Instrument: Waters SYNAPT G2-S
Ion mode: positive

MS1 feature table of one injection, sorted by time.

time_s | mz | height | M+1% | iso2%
1048 | 311.203 | 1.1e3 | - | -
1048 | 843.665 | 9.1e2 | - | -
1048 | 311.293 | 8.9e2 | - | -
1048 | 779.141 | 8.3e2 | - | -
1048 | 166.159 | 8.3e2 | - | -
1048 | 487.505 | 8.3e2 | - | -
1048 | 207.149 | 7.2e2 | - | -
1048 | 817.678 | 6.6e2 | - | -
1048 | 409.182 | 6.1e2 | - | -
1048 | 223.081 | 5.9e2 | - | -
1048 | 262.179 | 5.7e2 | - | -
1048 | 502.372 | 4.8e2 | - | -
1048 | 228.231 | 4.7e2 | - | -
1052 | 846.706 | 1.1e3 | - | -
1052 | 600.469 | 9.3e2 | - | -
1052 | 224.165 | 9.0e2 | - | -
1052 | 816.638 | 7.3e2 | - | -
1052 | 184.169 | 6.3e2 | - | -
1052 | 354.286 | 6.2e2 | - | -
1052 | 224.063 | 6.0e2 | - | -
1052 | 693.183 | 4.9e2 | 69 | -
1052 | 292.191 | 4.8e2 | - | -
1052 | 411.370 | 4.3e2 | - | -
1052 | 612.504 | 4.1e2 | - | -
1052 | 703.410 | 3.4e2 | - | -
1057 | 763.215 | 3.0e3 | 21 | -
1057 | 346.306 | 1.4e3 | - | -
1057 | 841.675 | 7.8e2 | - | -
1057 | 696.437 | 6.0e2 | - | -
1057 | 672.524 | 5.8e2 | - | -
1057 | 577.118 | 5.2e2 | - | -
1057 | 506.105 | 4.4e2 | - | -
1060 | 327.200 | 2.3e3 | - | -
1060 | 786.610 | 1.0e3 | - | -
1060 | 380.294 | 8.3e2 | - | -
1060 | 441.318 | 7.7e2 | - | -
1060 | 181.133 | 7.3e2 | - | -
1060 | 270.315 | 7.0e2 | - | -
1060 | 848.774 | 6.5e2 | - | -
1060 | 669.620 | 6.0e2 | - | -
1060 | 509.456 | 5.7e2 | - | -
1060 | 797.736 | 4.8e2 | - | -
1060 | 546.396 | 4.3e2 | - | -
1065 | 815.640 | 1.3e3 | - | -
1065 | 539.161 | 1.2e3 | - | -
1065 | 206.117 | 1.2e3 | - | -
1065 | 607.389 | 1.0e3 | - | -
1065 | 584.471 | 7.0e2 | - | -
1065 | 711.205 | 6.9e2 | - | -
1065 | 164.107 | 4.9e2 | - | -
1065 | 166.108 | 4.1e2 | - | -
1065 | 137.047 | 4.0e2 | - | -
1069 | 613.180 | 4.4e3 | - | -
1069 | 608.387 | 1.4e3 | - | -
1069 | 149.023 | 1.4e3 | - | -
1069 | 323.196 | 1.3e3 | - | -
1069 | 237.080 | 9.1e2 | - | -
1069 | 208.033 | 9.0e2 | - | -
1069 | 753.237 | 6.8e2 | - | -
1069 | 827.647 | 5.8e2 | - | -
1069 | 418.032 | 5.6e2 | - | -
1069 | 814.608 | 5.1e2 | - | -
1069 | 282.206 | 4.8e2 | - | -
1069 | 804.648 | 4.5e2 | - | -
1069 | 813.602 | 4.5e2 | - | -
1072 | 251.046 | 8.0e2 | - | -
1072 | 813.635 | 7.9e2 | - | -
1072 | 820.733 | 6.2e2 | - | -
1072 | 551.326 | 4.6e2 | - | -
1072 | 445.120 | 4.4e2 | - | -
1072 | 116.071 | 3.9e2 | - | -
1077 | 283.175 | 1.2e3 | - | -
1077 | 283.263 | 1.1e3 | - | -
1077 | 282.279 | 6.0e2 | - | -
1077 | 328.207 | 5.8e2 | - | -
1077 | 831.659 | 5.3e2 | - | -
1077 | 170.117 | 4.8e2 | - | -
1077 | 790.593 | 4.3e2 | - | -
1077 | 288.288 | 3.7e2 | - | -
1081 | 307.201 | 1.2e3 | - | -
1081 | 750.517 | 9.9e2 | - | -
1081 | 178.122 | 8.8e2 | - | -
1081 | 665.459 | 8.6e2 | - | -
1081 | 761.582 | 6.8e2 | - | -
1081 | 211.181 | 6.8e2 | - | -
1081 | 325.330 | 6.0e2 | - | -
1081 | 590.423 | 5.6e2 | - | -
1081 | 764.524 | 5.6e2 | - | -
1081 | 382.257 | 5.5e2 | - | -
1081 | 149.045 | 5.4e2 | - | -
1081 | 284.048 | 5.2e2 | - | -
1081 | 149.060 | 5.1e2 | - | -
1081 | 253.191 | 5.0e2 | - | -
1081 | 179.118 | 5.0e2 | - | -
1081 | 604.535 | 4.8e2 | - | -
1085 | 476.306 | 8.6e2 | - | -
1085 | 810.756 | 7.7e2 | - | -
1085 | 325.211 | 7.4e2 | - | -
1085 | 238.179 | 7.3e2 | - | -
1085 | 808.734 | 6.8e2 | - | -
1085 | 340.393 | 5.3e2 | - | -
1085 | 194.118 | 5.3e2 | - | -
1085 | 153.091 | 5.1e2 | - | -
1085 | 281.100 | 5.0e2 | - | -
1085 | 202.180 | 4.9e2 | - | -
1085 | 179.155 | 3.5e2 | - | -
1089 | 296.294 | 1.9e3 | - | -
1089 | 564.356 | 9.8e2 | - | -
1089 | 158.154 | 9.4e2 | - | -
1089 | 487.509 | 9.3e2 | - | -
1089 | 846.691 | 7.3e2 | - | -
1089 | 759.552 | 7.2e2 | - | -
1089 | 355.217 | 5.8e2 | - | -
1089 | 268.994 | 5.3e2 | - | -
1089 | 614.483 | 5.0e2 | - | -
1089 | 151.123 | 3.6e2 | - | -
1094 | 600.466 | 8.8e2 | - | -
1094 | 313.321 | 8.3e2 | - | -
1094 | 354.283 | 8.2e2 | - | -
1094 | 427.388 | 7.5e2 | - | -
1094 | 224.164 | 6.4e2 | - | -
1094 | 193.170 | 6.4e2 | - | -
1094 | 669.616 | 5.4e2 | - | -
1094 | 279.206 | 4.9e2 | - | -
1094 | 335.340 | 4.9e2 | - | -
1094 | 681.490 | 4.8e2 | - | -
1094 | 761.605 | 4.2e2 | - | -
1094 | 563.504 | 4.0e2 | - | -
1097 | 817.665 | 1.3e3 | - | -
1097 | 710.202 | 1.1e3 | - | -
1097 | 787.597 | 1.1e3 | - | -
1097 | 476.303 | 1.0e3 | - | -
1097 | 193.145 | 9.3e2 | - | -
1097 | 520.138 | 8.1e2 | - | -
1097 | 280.191 | 8.1e2 | - | -
1097 | 813.621 | 7.9e2 | - | -
1097 | 195.123 | 7.6e2 | - | -
1097 | 388.252 | 6.9e2 | - | -
1097 | 299.161 | 6.7e2 | - | -
1097 | 212.201 | 6.3e2 | - | -
1097 | 503.302 | 5.2e2 | - | -
1097 | 391.339 | 4.7e2 | - | -
1097 | 236.201 | 4.6e2 | - | -
1097 | 250.179 | 4.4e2 | - | -
1097 | 540.159 | 4.3e2 | - | -
1101 | 242.284 | 1.7e3 | - | -
1101 | 210.157 | 1.1e3 | - | -
1101 | 234.185 | 9.2e2 | - | -
1101 | 309.189 | 9.1e2 | - | -
1101 | 261.196 | 8.3e2 | - | -
1101 | 228.102 | 7.3e2 | - | -
1101 | 212.164 | 6.5e2 | - | -
1101 | 285.290 | 5.1e2 | - | -
1101 | 195.112 | 4.5e2 | - | -
1101 | 437.312 | 4.5e2 | - | -
1101 | 697.650 | 4.4e2 | - | -
1101 | 579.532 | 4.3e2 | - | -
1101 | 782.715 | 4.2e2 | - | -
1101 | 209.030 | 4.0e2 | - | -
1106 | 664.454 | 2.6e3 | - | -
1106 | 689.198 | 1.8e3 | - | -
1106 | 241.235 | 1.6e3 | - | -
1106 | 432.279 | 1.1e3 | - | -
1106 | 792.666 | 8.1e2 | - | -
1106 | 732.540 | 6.6e2 | - | -
1106 | 835.593 | 6.3e2 | - | -
1106 | 151.096 | 6.3e2 | - | -
1106 | 468.388 | 6.0e2 | - | -
1106 | 678.475 | 5.5e2 | - | -
1106 | 236.165 | 5.3e2 | - | -
1106 | 570.594 | 5.1e2 | - | -
1106 | 344.014 | 5.1e2 | - | -
1106 | 746.556 | 4.9e2 | - | -
1106 | 208.133 | 4.3e2 | - | -
1106 | 585.286 | 4.1e2 | - | -
1109 | 237.232 | 1.2e3 | - | -
1109 | 277.191 | 1.1e3 | - | -
1109 | 459.279 | 9.7e2 | - | -
1109 | 210.181 | 9.0e2 | - | -
1109 | 445.262 | 4.8e2 | - | -
1109 | 210.190 | 4.2e2 | - | -
1109 | 482.400 | 4.0e2 | - | -
1114 | 268.263 | 3.6e3 | - | -
1114 | 538.162 | 2.6e3 | - | -
1114 | 184.181 | 1.9e3 | - | -
1114 | 415.253 | 1.3e3 | - | -
1114 | 182.190 | 1.0e3 | - | -
1114 | 327.078 | 9.2e2 | - | -
1114 | 371.326 | 9.0e2 | - | -
1114 | 328.207 | 7.5e2 | - | -
1114 | 407.335 | 6.9e2 | - | -
1114 | 207.185 | 6.9e2 | - | -
1114 | 787.613 | 6.4e2 | - | -
1114 | 347.313 | 6.3e2 | - | -
1114 | 441.319 | 5.1e2 | - | -
1114 | 546.396 | 4.4e2 | - | -
1114 | 830.676 | 4.2e2 | - | -
1114 | 252.123 | 3.8e2 | - | -
1114 | 521.333 | 3.7e2 | - | -
1118 | 309.217 | 1.3e3 | - | -
